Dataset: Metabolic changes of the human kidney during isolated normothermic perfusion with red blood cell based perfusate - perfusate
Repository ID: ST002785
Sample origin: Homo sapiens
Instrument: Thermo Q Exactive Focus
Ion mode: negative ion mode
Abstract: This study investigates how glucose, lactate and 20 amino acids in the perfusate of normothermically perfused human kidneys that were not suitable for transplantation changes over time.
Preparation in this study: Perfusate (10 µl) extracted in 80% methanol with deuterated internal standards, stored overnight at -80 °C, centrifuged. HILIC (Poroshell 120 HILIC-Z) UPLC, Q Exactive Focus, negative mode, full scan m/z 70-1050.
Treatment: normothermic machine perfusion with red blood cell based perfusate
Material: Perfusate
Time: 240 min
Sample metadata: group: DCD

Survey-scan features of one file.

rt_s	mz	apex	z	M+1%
90	343.212	7.6e4	-	-
90	155.108	7.5e4	-	-
90	391.285	7.3e4	-	-
90	285.028	6.8e4	-	-
90	185.082	6.6e4	-	-
90	555.154	6.3e4	-	-
90	173.072	6.1e4	-	-
90	371.244	6.0e4	-	-
90	155.071	5.2e4	-	-
90	516.157	5.0e4	-	-
90	173.082	4.4e4	-	-
90	159.894	4.3e4	-	-
90	131.010	3.7e4	-	-
91	183.015	1.5e5	-	-
91	336.327	7.3e4	-	-
91	96.976	7.0e4	-	-
92	99.006	1.4e5	-	-
92	75.009	1.1e5	-	-
92	156.945	3.6e4	-	-
93	117.019	4.5e4	-	-
93	98.972	4.4e4	-	-
93	147.946	5.4e4	-	-
93	247.990	1.0e5	-	-
93	137.036	1.0e5	-	-
93	146.908	1.0e5	-	-
93	147.066	5.8e4	-	-
93	235.954	4.8e4	-	-
93	168.050	4.5e4	-	-
94	236.971	1.2e5	-	-
94	125.900	8.9e4	-	-
94	186.077	7.0e4	-	-
94	83.025	4.3e4	-	-
94	169.025	4.0e4	-	-
94	172.098	3.7e4	-	-
94	123.902	2.4e5	-	-
94	142.996	3.5e4	-	-
94	167.057	5.4e4	-	-
94	304.079	5.3e4	-	-
94	123.027	5.0e4	-	-
94	145.098	4.0e4	-	-
94	154.947	3.6e4	-	-
95	179.919	7.7e4	-	-
95	88.040	3.4e4	-	-
95	181.917	3.2e4	-	-
95	159.869	8.2e4	-	-
95	116.072	5.0e4	-	-
95	124.040	3.4e4	-	-
95	149.945	3.1e4	-	-
96	364.056	5.2e4	-	-
96	254.961	3.9e4	-	-
96	368.082	1.5e5	-	-
96	428.103	7.3e4	-	-
96	201.822	5.9e4	-	-
97	244.897	3.7e4	-	-
97	154.916	3.1e4	-	-
97	129.019	1.5e5	-	-
97	140.919	5.9e4	-	-
97	180.999	4.8e4	-	-
97	123.012	4.2e4	-	-
97	114.020	4.0e4	-	-
97	123.989	6.9e4	-	-
97	85.029	5.0e4	-	-
97	127.897	3.6e4	-	-
97	119.000	3.2e4	-	-
97	158.913	3.2e4	-	-
97	169.849	3.0e4	-	-
98	157.914	3.3e4	-	-
98	159.102	2.4e5	1	9
98	181.009	7.2e4	-	-
98	240.064	5.3e4	-	-
98	101.981	4.7e4	-	-
98	199.824	4.1e4	-	-
98	143.035	3.9e4	-	-
98	172.040	3.4e4	-	-
98	197.031	2.9e4	-	-
99	115.004	1.5e5	-	-
99	235.974	9.3e4	-	-
99	105.019	5.5e4	-	-
99	103.040	1.6e5	-	-
99	176.817	1.5e5	-	-
99	101.024	1.2e5	-	-
99	113.022	1.2e5	-	-
99	142.917	6.5e4	-	-
99	111.000	2.8e4	-	-
99	147.005	4.0e4	-	-
99	143.991	3.4e4	-	-
100	164.056	5.0e4	-	-
100	178.815	2.5e5	-	-
100	143.021	6.1e4	-	-
101	180.813	1.1e5	-	-
101	119.070	3.4e4	-	-
101	153.992	3.3e4	-	-
101	145.087	4.7e4	-	-
101	201.113	3.4e4	-	-
102	92.034	7.5e4	-	-
102	217.878	5.6e4	-	-
102	168.999	6.0e4	-	-
102	127.040	9.1e4	-	-
102	223.020	6.2e4	-	-
102	232.979	4.0e4	-	-
103	156.991	2.5e5	-	-
103	287.081	6.5e4	-	-
103	135.047	5.8e4	-	-
103	127.001	2.3e5	-	-
103	125.900	6.9e4	-	-
103	131.071	6.5e4	-	-
103	300.094	3.6e4	-	-
103	169.025	2.9e4	-	-
104	214.022	1.5e5	-	-
104	192.856	7.8e4	-	-
104	136.863	1.7e5	-	-
104	190.859	1.2e5	-	-
104	360.115	9.3e4	-	-
104	247.892	6.0e4	-	-
104	208.935	3.6e4	-	-
105	167.837	1.6e5	-	-
105	171.831	1.1e5	-	-
105	220.873	9.8e4	-	-
105	344.037	5.7e4	-	-
105	105.019	4.8e4	-	-
105	213.784	3.9e4	-	-
105	173.829	3.1e4	-	-
105	119.001	2.9e4	-	-
105	404.058	2.9e4	-	-
105	233.811	4.4e4	-	-
106	145.865	2.9e4	-	-
106	243.135	3.3e4	-	-
106	193.854	2.5e5	-	-
106	169.834	2.1e5	-	-
106	143.868	6.6e4	-	-
106	195.851	5.3e4	-	-
106	287.081	4.1e4	-	-
107	148.970	3.0e4	-	-
108	180.842	7.1e4	-	-
108	178.844	6.8e4	-	-
108	235.809	5.0e4	-	-
108	209.949	4.6e4	-	-
108	145.865	3.3e4	-	-
108	206.792	3.1e4	-	-
108	226.997	3.1e4	-	-
108	229.119	6.8e4	-	-
108	125.900	5.1e4	-	-
108	240.064	3.3e4	-	-
108	210.786	3.0e4	-	-
109	111.020	1.0e5	-	-
109	163.008	3.6e4	-	-
109	180.859	3.0e4	-	-
110	156.012	3.0e4	-	-
111	134.080	3.0e4	-	-
111	138.890	7.9e4	-	-
111	357.937	3.4e4	-	-
111	155.866	5.8e4	-	-
111	161.072	3.5e4	-	-
112	407.033	5.2e4	-	-
112	153.868	9.5e4	-	-
112	235.120	5.4e4	-	-
112	208.790	4.6e4	-	-
112	192.078	4.0e4	-	-
113	208.921	6.7e4	-	-
113	165.894	8.2e4	-	-
113	158.956	7.9e4	-	-
113	116.010	5.4e4	-	-
114	163.896	8.7e4	-	-
114	151.043	1.1e5	-	-
114	254.997	6.2e4	-	-
114	177.906	5.4e4	-	-
114	179.903	3.5e4	-	-
114	381.016	3.3e4	-	-
114	216.854	2.1e5	-	-
114	217.854	5.2e4	-	-
114	176.884	5.0e4	-	-
114	278.073	3.7e4	-	-
115	108.996	2.5e5	-	-
115	201.906	5.4e4	-	-
115	100.934	1.3e5	-	-
115	338.067	4.1e4	-	-
115	186.973	3.5e4	-	-
116	131.944	1.5e5	-	-
116	174.887	1.4e5	-	-
116	124.984	1.1e5	-	-
116	336.071	9.7e4	-	-
116	118.969	9.7e4	-	-
116	128.950	8.2e4	-	-
116	152.939	6.6e4	-	-
116	232.979	5.0e4	-	-
116	95.980	4.4e4	-	-
116	131.957	4.3e4	-	-
116	176.984	1.1e5	-	-
116	249.099	4.4e4	-	-
116	344.037	3.1e4	-	-
116	223.020	5.5e4	-	-
116	133.924	3.4e4	-	-
116	254.961	3.1e4	-	-
116	150.002	2.9e4	-	-
117	113.926	7.3e4	-	-
117	140.986	6.8e4	-	-
117	428.103	3.8e4	-	-
117	80.965	3.4e4	-	-
117	298.156	2.9e4	-	-
117	160.046	6.4e4	-	-
